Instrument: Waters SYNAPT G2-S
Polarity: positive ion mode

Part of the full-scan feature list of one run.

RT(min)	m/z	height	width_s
4.52	230.053	3.0e2	5
4.57	279.096	3.2e2	4
4.57	273.181	3.1e2	5
4.64	165.022	3.1e2	2
4.66	98.976	3.3e2	2
4.67	318.192	4.3e2	5
4.72	273.180	4.5e2	1
4.78	279.094	3.3e2	4
4.87	230.053	3.1e2	2
4.92	273.180	3.6e2	2
4.96	279.093	3.2e2	3
5.11	273.182	3.7e2	2
5.14	273.180	3.3e2	10
5.17	165.021	3.3e2	4
5.23	230.053	3.0e2	3
5.25	351.194	3.0e2	1
5.28	279.097	3.4e2	1
5.35	273.180	3.1e2	2
5.36	279.093	3.1e2	3
5.37	273.183	3.0e2	2
5.43	161.028	3.7e2	2
5.45	279.094	3.2e2	5
5.47	165.023	3.3e2	3
5.49	279.097	3.7e2	2
5.51	189.059	3.6e2	1
5.54	351.194	3.0e2	3
5.56	279.093	3.2e2	1
5.59	230.051	3.0e2	1
5.61	98.976	3.3e2	3
5.61	266.107	3.0e2	3
5.64	279.094	3.1e2	2
5.66	161.027	4.3e2	1
5.69	351.195	3.7e2	3
5.71	161.027	3.1e2	2
5.78	273.182	3.2e2	3
5.83	230.053	5.1e2	3
5.91	230.057	3.1e2	2
5.91	351.192	3.0e2	4
5.92	351.197	4.0e2	3
5.93	69.034	3.5e2	1
5.96	351.193	4.0e2	2
6.04	161.027	4.5e2	3
6.04	273.182	3.0e2	4
6.10	230.053	3.3e2	2
6.12	189.058	3.0e2	2
6.13	407.220	3.9e2	1
6.18	408.219	3.7e2	2
6.19	273.182	3.6e2	1
6.20	351.195	4.0e2	2
6.20	230.057	3.2e2	2
6.21	274.167	3.0e2	2
6.23	98.976	3.1e2	2
6.23	165.022	3.0e2	3
6.31	408.220	3.1e2	4
6.33	407.221	3.2e2	6
6.33	189.059	3.1e2	2
6.34	230.054	3.0e2	2
6.38	161.027	3.9e2	4
6.38	279.093	3.7e2	1
6.41	351.198	4.4e2	1
6.44	230.053	3.7e2	2
6.45	231.635	3.0e2	1
6.46	69.034	3.8e2	2
6.47	148.015	3.5e2	3
6.47	407.220	4.5e2	1
6.47	279.094	3.3e2	4
6.52	161.026	4.4e2	5
6.53	266.106	3.8e2	6
6.54	165.022	3.2e2	2
6.55	407.221	3.0e2	6
6.56	279.094	3.7e2	2
6.57	230.052	3.6e2	2
6.58	98.976	3.6e2	1
6.59	187.144	3.5e2	1
6.61	148.012	3.6e2	1
6.64	230.053	4.3e2	1
6.64	148.013	3.6e2	1
6.65	161.027	4.0e2	2
6.66	231.634	3.0e2	1
6.69	266.105	3.3e2	5
6.69	161.029	3.0e2	3
6.75	351.197	4.0e2	2
6.75	230.050	3.0e2	1
6.77	148.013	3.5e2	1
6.78	69.034	4.5e2	2
6.78	98.976	3.2e2	2
6.78	230.054	3.5e2	4
6.82	423.214	3.7e2	1
6.82	407.221	3.8e2	6
6.84	266.106	3.2e2	3
6.85	165.022	3.3e2	3
6.86	231.147	3.4e2	2
6.86	408.218	3.4e2	6
6.86	237.636	3.2e2	1
6.86	148.013	4.8e2	2
6.86	98.976	3.8e2	4
6.95	407.222	3.3e2	3
6.98	367.189	3.2e2	1
6.99	230.056	3.5e2	2
7.00	408.220	3.3e2	3
